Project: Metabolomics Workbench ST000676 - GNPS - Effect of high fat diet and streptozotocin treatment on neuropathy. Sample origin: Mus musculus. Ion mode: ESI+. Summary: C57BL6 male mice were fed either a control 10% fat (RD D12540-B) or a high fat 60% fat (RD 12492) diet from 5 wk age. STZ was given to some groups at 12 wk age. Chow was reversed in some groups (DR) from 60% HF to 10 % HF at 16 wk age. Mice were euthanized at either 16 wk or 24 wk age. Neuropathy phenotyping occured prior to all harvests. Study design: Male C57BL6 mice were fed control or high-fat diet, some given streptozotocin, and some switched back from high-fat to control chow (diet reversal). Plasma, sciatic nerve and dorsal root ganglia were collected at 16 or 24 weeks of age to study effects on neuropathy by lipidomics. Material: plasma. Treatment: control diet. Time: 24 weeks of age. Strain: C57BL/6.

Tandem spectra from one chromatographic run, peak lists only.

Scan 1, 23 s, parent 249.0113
104.9913 <152>
166.9488 <60>
167.0066 <999>
249.0094 <495>

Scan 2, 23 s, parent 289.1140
61.9985 <44>
87.9757 <25>
105.0030 <469>
149.0183 <10>
204.9734 <12>
206.9824 <12>
207.0164 <19>
207.0917 <16>
220.9124 <11>
228.9807 <12>
245.1213 <34>
272.0869 <18>
289.1135 <999>

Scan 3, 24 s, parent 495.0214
104.9921 <143>
136.9413 <26>
150.9767 <57>
166.9489 <112>
167.0067 <303>
186.9931 <382>
249.0101 <265>
268.9970 <532>
314.9849 <87>
330.9556 <153>
331.0149 <862>
413.0162 <77>
413.2632 <50>
495.0196 <999>

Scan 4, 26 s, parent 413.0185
104.9917 <153>
150.9757 <196>
166.9495 <171>
167.0067 <406>
186.9946 <407>
249.0115 <363>
262.9861 <44>
268.9982 <384>
300.9635 <51>
301.1413 <40>
314.9836 <235>
330.9572 <174>
331.0150 <999>
413.0226 <437>

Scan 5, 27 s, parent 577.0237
166.9481 <185>
186.9959 <200>
268.9987 <415>
314.9835 <300>
321.1318 <254>
331.0126 <359>
350.9963 <147>
375.0929 <201>
457.0965 <313>
473.0747 <229>
495.0245 <238>
517.1027 <132>
517.1240 <139>
577.0207 <999>

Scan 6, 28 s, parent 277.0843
112.8935 <57>
135.0022 <17>
136.9405 <12>
157.0445 <16>
161.0406 <17>
195.0379 <125>
203.0905 <16>
216.9959 <23>
217.0816 <23>
217.1302 <16>
221.1120 <9>
235.1728 <21>
259.0689 <9>
277.0813 <999>

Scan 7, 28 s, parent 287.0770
78.9568 <15>
122.9254 <17>
122.9644 <21>
136.9404 <40>
160.9583 <12>
201.0843 <117>
203.1451 <21>
204.9682 <82>
205.1279 <21>
227.0447 <16>
234.1561 <12>
242.9576 <58>
270.1761 <13>
287.0781 <999>

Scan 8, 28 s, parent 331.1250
104.9916 <968>
271.1027 <999>
331.1240 <542>

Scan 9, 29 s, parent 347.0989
120.9654 <999>
287.0769 <830>
329.2137 <22>
347.0979 <571>

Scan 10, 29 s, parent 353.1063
87.9759 <26>
104.9920 <129>
152.9630 <16>
184.1026 <18>
271.1009 <437>
293.0850 <560>
311.1016 <14>
353.1060 <999>

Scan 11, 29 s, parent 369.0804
105.0687 <17>
120.9675 <26>
201.0784 <22>
270.9597 <13>
279.0134 <15>
286.9711 <15>
287.0735 <42>
287.1250 <113>
301.1426 <125>
309.0557 <59>
309.1252 <21>
351.2087 <17>
352.1520 <13>
369.0776 <999>

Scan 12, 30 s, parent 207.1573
57.0349 <53>
59.0549 <122>
73.0662 <999>
80.9563 <48>
117.0674 <57>
119.0795 <116>
122.0078 <59>
130.0644 <450>
131.1052 <300>
133.0928 <41>
147.1037 <64>
149.0936 <43>
189.1521 <316>
207.1575 <585>

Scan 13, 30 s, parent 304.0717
78.0578 <22>
91.0540 <30>
113.0586 <67>
128.0511 <21>
157.0613 <75>
212.2346 <51>
227.1337 <37>
227.1461 <23>
244.1672 <332>
262.9728 <20>
262.9900 <23>
269.2136 <43>
287.2134 <42>
304.0716 <999>

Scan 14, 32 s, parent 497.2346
271.0576 <41>
271.1034 <999>
437.1946 <315>
439.2012 <59>
497.2366 <461>

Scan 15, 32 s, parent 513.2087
144.9294 <26>
287.0776 <648>
287.1594 <979>
369.0704 <54>
431.1410 <38>
437.2000 <220>
437.2307 <23>
439.2115 <23>
451.0221 <29>
451.0788 <108>
451.2359 <34>
453.1681 <999>
453.2591 <74>
455.1711 <305>

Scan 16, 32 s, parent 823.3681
409.1641 <403>
437.1953 <999>
823.3718 <272>

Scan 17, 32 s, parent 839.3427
425.1373 <553>
453.1686 <999>
839.3428 <123>

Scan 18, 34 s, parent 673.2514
259.2017 <452>
409.1579 <622>
425.1349 <888>
425.1833 <45>
437.1913 <999>
447.1607 <40>
453.1698 <151>
611.0359 <54>
611.1577 <132>
613.0754 <62>
613.1567 <57>
631.2260 <42>
656.3291 <42>
673.2582 <544>

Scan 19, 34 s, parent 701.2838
437.1932 <999>
453.1680 <906>
581.2410 <50>
701.2907 <578>

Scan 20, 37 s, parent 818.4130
119.0849 <97>
135.0796 <25>
267.1217 <21>
281.1370 <63>
387.1792 <265>
404.2065 <173>
415.2109 <999>
432.2380 <558>
818.4117 <297>

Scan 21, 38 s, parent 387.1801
93.0700 <23>
105.0698 <647>
119.0475 <24>
121.0637 <130>
129.0541 <26>
147.0637 <27>
175.0147 <93>
231.0776 <17>
267.1220 <62>
275.0662 <30>
281.0988 <26>
331.1309 <252>
369.1779 <17>
387.1834 <999>

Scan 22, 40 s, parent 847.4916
119.0848 <163>
120.0882 <66>
135.0797 <64>
281.1383 <143>
282.1417 <75>
295.1180 <48>
296.1207 <22>
397.2013 <38>
398.2062 <39>
415.2109 <999>
416.2152 <981>
432.2378 <544>
433.2423 <550>

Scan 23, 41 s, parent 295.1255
97.0310 <48>
105.0696 <122>
127.0385 <67>
133.0642 <999>
147.1145 <43>
149.0197 <44>
151.0740 <55>
162.0949 <61>
179.1402 <51>
231.2101 <61>
249.2250 <73>
277.1057 <119>
277.2167 <444>
278.1825 <72>

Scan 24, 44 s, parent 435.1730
119.0851 <236>
120.0888 <219>
121.0922 <62>
135.0797 <81>
136.0837 <85>
137.0864 <43>
229.0028 <45>
282.1414 <23>
283.1448 <45>
284.1457 <44>
417.2172 <59>
418.2210 <999>
435.1721 <174>

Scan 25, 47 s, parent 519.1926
416.2163 <35>
437.1945 <999>
459.1763 <162>
502.2853 <24>
519.1948 <229>

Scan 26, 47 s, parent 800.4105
119.0851 <92>
135.0802 <26>
281.1387 <55>
313.1185 <72>
369.1828 <459>
386.2111 <231>
397.2065 <21>
415.2133 <999>
432.2384 <321>
800.4183 <353>

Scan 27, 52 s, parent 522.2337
260.9926 <42>
279.1617 <31>
337.0228 <71>
385.1707 <40>
393.0879 <308>
437.1949 <66>
449.1490 <999>
460.1823 <76>
466.1816 <22>
505.2183 <119>

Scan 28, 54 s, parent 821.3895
407.1836 <742>
437.1946 <999>
453.1683 <54>
821.3870 <524>

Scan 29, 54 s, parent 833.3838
419.1840 <999>
437.1933 <264>
833.3882 <432>

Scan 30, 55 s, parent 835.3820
419.1840 <50>
420.1882 <85>
421.2086 <999>
437.1951 <930>

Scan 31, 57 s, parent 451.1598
119.0855 <49>
120.0881 <36>
165.0289 <26>
175.0146 <31>
275.0687 <22>
321.0256 <24>
331.1308 <151>
339.0381 <17>
377.0913 <78>
387.1927 <67>
395.1019 <235>
433.1570 <89>
434.1815 <214>
451.1617 <999>

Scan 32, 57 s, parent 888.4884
119.0856 <148>
261.1101 <229>
263.1264 <312>
319.1609 <32>
397.2037 <102>
415.2130 <227>
432.2411 <120>
439.2495 <874>
456.2737 <61>
457.2552 <104>
473.2611 <32>
474.2859 <999>
492.3160 <38>
888.4919 <859>

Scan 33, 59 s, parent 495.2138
99.0938 <8>
124.9985 <14>
184.0720 <332>
185.0755 <72>
435.1624 <52>
437.1865 <18>
437.2099 <8>
477.2233 <9>
477.3151 <14>
495.2153 <999>

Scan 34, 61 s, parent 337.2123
59.0621 <999>
119.0850 <22>
133.0620 <111>
159.1159 <39>
187.1104 <42>
216.9464 <29>
277.1442 <21>
279.0965 <61>
337.2118 <735>

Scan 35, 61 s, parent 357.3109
59.0622 <939>
129.0625 <40>
227.0458 <219>
228.0482 <124>
256.9615 <69>
283.1086 <222>
284.1104 <241>
284.1249 <149>
339.2325 <56>
340.1754 <784>
340.2434 <84>
340.3564 <56>
341.1030 <56>
357.3095 <999>

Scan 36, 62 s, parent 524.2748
331.1303 <101>
377.0895 <57>
383.2587 <156>
387.1926 <58>
395.1026 <319>
433.1588 <46>
451.1650 <999>
506.2632 <26>
507.2299 <134>
524.2733 <801>

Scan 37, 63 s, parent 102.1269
60.0466 <999>
60.0836 <140>
102.1274 <555>

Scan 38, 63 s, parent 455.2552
59.0622 <266>
177.1326 <9>
239.1440 <5>
397.2053 <11>
411.1579 <7>
455.2562 <999>

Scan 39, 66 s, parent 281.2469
57.0704 <49>
81.0709 <44>
95.0894 <41>
97.1005 <37>
133.1007 <32>
141.1284 <46>
149.0224 <543>
150.0259 <924>
151.0283 <999>
205.0820 <85>
206.0924 <43>
207.0927 <198>
263.2352 <115>
281.2467 <358>

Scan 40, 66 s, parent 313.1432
91.0536 <993>
119.0837 <37>
133.0625 <41>
141.0928 <28>
149.0226 <999>
183.0755 <21>
205.0851 <369>
212.0990 <23>
215.1471 <32>
239.0735 <49>
271.9279 <26>
296.1951 <20>
296.2632 <20>
313.1427 <719>

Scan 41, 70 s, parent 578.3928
184.0726 <352>
502.3325 <35>
520.3408 <999>
566.3196 <21>
578.3948 <186>

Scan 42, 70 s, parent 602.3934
184.0721 <274>
526.3287 <41>
544.3403 <999>
602.3936 <185>

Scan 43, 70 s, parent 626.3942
184.0729 <156>
550.3301 <62>
568.3405 <999>
626.3950 <149>

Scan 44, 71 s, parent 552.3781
104.1064 <21>
184.0719 <129>
476.3138 <62>
494.3251 <999>
552.3774 <143>

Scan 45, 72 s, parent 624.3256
146.9797 <34>
337.2782 <47>
367.2007 <32>
461.2051 <78>
483.2505 <360>
503.1888 <350>
507.2381 <60>
542.3218 <999>
564.2448 <189>
564.3001 <60>
566.3088 <46>
566.3325 <60>
606.3017 <36>
624.3231 <982>

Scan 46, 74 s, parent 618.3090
104.1066 <31>
162.9462 <7>
319.1944 <43>
439.1986 <20>
443.1891 <20>
455.1887 <43>
499.2214 <30>
502.2649 <70>
545.3435 <13>
558.2899 <149>
559.1696 <16>
588.2832 <7>
616.3379 <7>
618.3100 <999>

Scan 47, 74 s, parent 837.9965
104.1075 <52>
483.2457 <190>
507.2373 <98>
507.2601 <163>
531.2454 <273>
542.3226 <780>
543.3246 <72>
544.3500 <102>
566.3266 <999>
567.3232 <62>
568.3398 <52>
590.3229 <879>
591.3135 <51>
837.9863 <749>

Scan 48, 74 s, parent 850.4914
483.2378 <62>
507.2501 <120>
531.2323 <64>
531.2620 <186>
532.2452 <53>
542.3290 <278>
543.3309 <112>
566.3231 <336>
567.3209 <146>
568.3404 <46>
568.3637 <56>
590.3206 <999>
591.3325 <393>
850.4930 <690>

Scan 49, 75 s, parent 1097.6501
483.2569 <20>
520.3422 <71>
542.3231 <180>
544.3368 <39>
544.3597 <22>
566.3238 <171>
567.3195 <21>
568.3409 <39>
590.3220 <99>
1039.6741 <880>
1061.6514 <148>
1085.6628 <353>
1086.6522 <44>
1097.6456 <999>

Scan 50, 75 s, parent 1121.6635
520.3389 <41>
542.3251 <71>
544.3423 <47>
566.3209 <126>
568.3419 <42>
590.3256 <174>
1061.6412 <32>
1063.6698 <999>
1085.6455 <83>
1085.6870 <31>
1109.6560 <264>
1109.7225 <29>
1110.6752 <50>
1121.6536 <814>

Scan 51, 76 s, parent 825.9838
104.1062 <33>
483.2485 <199>
507.2508 <112>
520.3497 <77>
531.2537 <100>
542.3230 <999>
543.3253 <67>
544.3390 <49>
566.3253 <491>
567.3254 <41>
568.3434 <99>
590.3238 <443>
591.3330 <31>
825.9841 <695>

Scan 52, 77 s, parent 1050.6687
482.3261 <11>
483.3374 <11>
520.3365 <63>
520.3560 <25>
521.3431 <18>
542.3237 <48>
568.3325 <14>
568.3510 <13>
569.3599 <12>
1036.6497 <14>
1039.6774 <310>
1040.6775 <62>
1041.6819 <15>
1050.6576 <999>

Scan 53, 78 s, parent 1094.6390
551.3329 <11>
568.3407 <329>
569.3445 <359>
1087.6808 <13>
1094.6481 <999>

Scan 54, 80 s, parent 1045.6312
184.0723 <25>
502.3293 <20>
520.3394 <999>
544.3397 <446>
568.3380 <91>
1045.6316 <947>

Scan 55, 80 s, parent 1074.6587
520.3423 <79>
521.3412 <26>
542.3212 <87>
543.3209 <28>
544.3384 <39>
545.3416 <16>
566.3314 <22>
567.3295 <18>
1039.6787 <110>
1061.6553 <159>
1062.6663 <74>
1063.6720 <205>
1064.6823 <23>
1074.6583 <999>

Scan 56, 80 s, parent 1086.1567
483.2485 <108>
507.2486 <118>
520.3391 <75>
542.3208 <534>
543.3264 <204>
544.3365 <52>
566.3187 <510>
567.3240 <195>
568.3339 <40>
590.3231 <59>
1061.6586 <169>
1062.6592 <158>
1063.6771 <53>
1086.1477 <999>

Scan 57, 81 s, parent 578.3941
104.1070 <24>
184.0721 <121>
502.3295 <70>
520.3394 <999>
578.3936 <143>

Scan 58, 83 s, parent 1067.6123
184.0713 <21>
483.2495 <51>
520.3408 <107>
521.3430 <105>
522.3474 <38>
542.3220 <999>
545.3482 <23>
546.3506 <36>
547.3555 <48>
548.3601 <24>
566.3179 <383>
590.3251 <22>

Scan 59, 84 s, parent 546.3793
86.0968 <23>
104.1069 <53>
124.9992 <38>
184.0726 <999>
185.0756 <75>
186.0771 <51>
528.3414 <223>
544.6187 <29>

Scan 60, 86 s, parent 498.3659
86.0964 <23>
124.9995 <40>
184.0729 <999>
185.0760 <464>
186.0778 <364>
327.2029 <51>
480.3395 <113>
481.3767 <70>

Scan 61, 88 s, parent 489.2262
59.0640 <146>
105.0710 <42>
241.0974 <38>
249.1104 <42>
256.1247 <34>
293.1079 <32>
369.1715 <61>
377.0951 <21>
383.1446 <32>
392.3536 <21>
415.2306 <38>
416.2214 <90>
472.2842 <98>
489.2290 <999>

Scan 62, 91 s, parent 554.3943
104.1065 <23>
184.0726 <203>
478.3291 <86>
496.3395 <999>
554.3934 <153>

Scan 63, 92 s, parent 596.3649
104.1079 <27>
184.0725 <355>
267.1649 <26>
478.2617 <54>
480.2800 <16>
496.3403 <370>
497.3352 <32>
497.3544 <25>
523.1064 <26>
534.2911 <270>
536.2921 <31>
578.3624 <25>
579.1741 <61>
596.3679 <999>

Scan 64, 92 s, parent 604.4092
184.0723 <123>
528.3476 <53>
546.3571 <999>
604.4089 <173>

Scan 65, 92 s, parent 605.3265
184.0718 <104>
185.0757 <21>
529.3473 <52>
546.3555 <121>
547.3596 <999>
605.3251 <155>

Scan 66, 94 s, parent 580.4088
184.0730 <334>
302.1461 <23>
504.3469 <32>
522.3561 <999>

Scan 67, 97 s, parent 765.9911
459.2495 <211>
518.3231 <999>
519.3248 <71>
765.9894 <284>

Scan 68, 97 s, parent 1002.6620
496.3389 <213>
518.3206 <99>
991.6734 <999>
992.6749 <113>
1002.6582 <891>

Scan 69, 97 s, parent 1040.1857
459.2454 <183>
485.2630 <214>
496.3402 <144>
518.3238 <999>
519.3287 <449>
520.3320 <82>
544.3420 <715>
545.3424 <329>
991.6743 <130>
1013.6505 <455>
1014.6501 <321>
1014.6987 <88>
1015.6550 <97>
1022.1360 <83>

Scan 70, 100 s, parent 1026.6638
459.2475 <40>
496.3399 <22>
518.3219 <405>
519.3233 <31>
522.3554 <20>
523.3602 <14>
544.3380 <125>
1013.6559 <677>
1014.6562 <96>
1026.6611 <999>

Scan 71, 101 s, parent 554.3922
104.1067 <31>
184.0728 <126>
478.3295 <87>
496.3400 <999>
554.3935 <141>

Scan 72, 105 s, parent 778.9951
104.1069 <40>
459.2472 <159>
485.2672 <159>
518.3214 <999>
522.3665 <23>
544.3417 <647>
545.3515 <45>
615.2026 <20>
616.1910 <46>
617.1866 <86>
719.2808 <41>
778.9951 <604>

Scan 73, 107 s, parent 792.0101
104.1074 <27>
133.0858 <49>
459.2486 <79>
485.2652 <168>
513.2183 <22>
518.3243 <480>
519.3276 <21>
544.3380 <999>
545.3432 <38>
591.3582 <42>
592.3631 <152>
593.3580 <35>
791.9988 <484>

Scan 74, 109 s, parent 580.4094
104.1067 <28>
184.0725 <115>
504.3454 <91>
522.3553 <999>
580.4075 <135>

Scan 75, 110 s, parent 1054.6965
485.2564 <5>
522.3563 <63>
532.3400 <24>
533.3412 <19>
544.3388 <46>
545.3418 <25>
1043.7081 <196>
1044.7076 <11>
1054.6923 <999>

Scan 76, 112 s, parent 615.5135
89.0600 <133>
133.0860 <293>
134.0894 <78>
177.1120 <164>
178.1151 <58>
221.1381 <58>
327.2027 <42>
371.2308 <37>
372.2287 <57>
415.2531 <782>
416.2585 <999>
557.1682 <75>
598.4606 <216>
613.5372 <43>

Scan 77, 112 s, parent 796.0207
104.1083 <275>
485.2656 <266>
504.3501 <226>
518.3112 <321>
522.3547 <423>
532.3535 <111>
535.3194 <679>
541.3472 <112>
544.3376 <999>
545.3342 <460>
546.3553 <291>
736.0977 <131>
736.1373 <295>
793.4302 <238>

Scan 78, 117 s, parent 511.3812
86.0969 <36>
104.1074 <217>
105.1107 <65>
124.9990 <56>
184.0730 <999>
185.0758 <322>
258.1101 <24>
328.2936 <64>
434.2740 <24>
493.3498 <596>
509.7348 <51>

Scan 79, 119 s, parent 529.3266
104.1087 <68>
133.0824 <35>
327.2888 <36>
328.2065 <25>
329.2040 <73>
330.2074 <52>
445.2064 <33>
470.2790 <23>
473.1324 <211>
488.2067 <34>
489.2365 <27>
492.2718 <45>
492.3443 <81>
529.3275 <999>

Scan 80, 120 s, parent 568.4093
104.1071 <24>
184.0727 <120>
492.3453 <73>
510.3559 <999>
568.4095 <153>

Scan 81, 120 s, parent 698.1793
184.0718 <44>
521.1400 <102>
532.3399 <47>
533.2241 <38>
580.3641 <147>
594.1719 <173>
638.1597 <999>
656.1703 <113>
698.1831 <625>

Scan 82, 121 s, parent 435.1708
82.9915 <11>
83.0489 <16>
117.0102 <52>
147.0200 <44>
159.0216 <22>
165.0311 <93>
183.0411 <153>
229.0027 <356>
323.0295 <11>
361.0848 <11>
379.0964 <34>
379.1115 <53>
417.1605 <12>
435.1646 <999>

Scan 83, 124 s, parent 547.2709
59.0621 <127>
547.2695 <999>

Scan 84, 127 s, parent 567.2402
59.0614 <121>
195.1227 <10>
385.2919 <14>
403.3066 <10>
447.2749 <72>
507.2618 <12>
507.2911 <27>
509.3814 <12>
525.2213 <30>
526.2277 <20>
526.2509 <50>
532.4186 <12>
550.4479 <12>
567.2399 <999>

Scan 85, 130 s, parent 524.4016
86.0970 <22>
124.9997 <35>
184.0729 <999>
198.0885 <30>
506.3617 <111>

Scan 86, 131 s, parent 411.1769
133.0642 <543>
155.0996 <70>
199.1255 <66>
215.1062 <46>
243.1000 <48>
296.1726 <93>
296.1891 <91>
304.6959 <109>
310.1691 <181>
351.1898 <93>
351.2256 <239>
393.3513 <92>
394.3729 <49>
411.1795 <999>

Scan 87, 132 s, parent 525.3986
124.9992 <32>
184.0727 <999>
185.0756 <271>
198.0882 <21>
507.3638 <126>

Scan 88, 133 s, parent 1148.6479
618.3795 <999>
892.4703 <27>
1148.6345 <136>

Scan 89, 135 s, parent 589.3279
59.0626 <290>
119.0851 <7>
531.2740 <25>
587.4515 <30>
589.3274 <999>

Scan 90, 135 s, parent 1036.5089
119.0856 <43>
397.2002 <41>
489.2136 <33>
506.3452 <37>
531.2761 <999>
546.3436 <130>
546.3804 <58>
547.3627 <67>
548.3024 <433>
548.3783 <31>
780.2559 <37>
974.4712 <36>
976.4473 <45>
1036.5159 <461>

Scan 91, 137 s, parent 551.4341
119.0849 <87>
120.0880 <61>
184.0724 <563>
185.0764 <148>
237.1651 <43>
238.1656 <37>
280.1304 <28>
295.1963 <999>
313.2037 <71>
400.2007 <25>
439.1421 <37>
533.3668 <36>
533.3871 <25>
534.2901 <586>
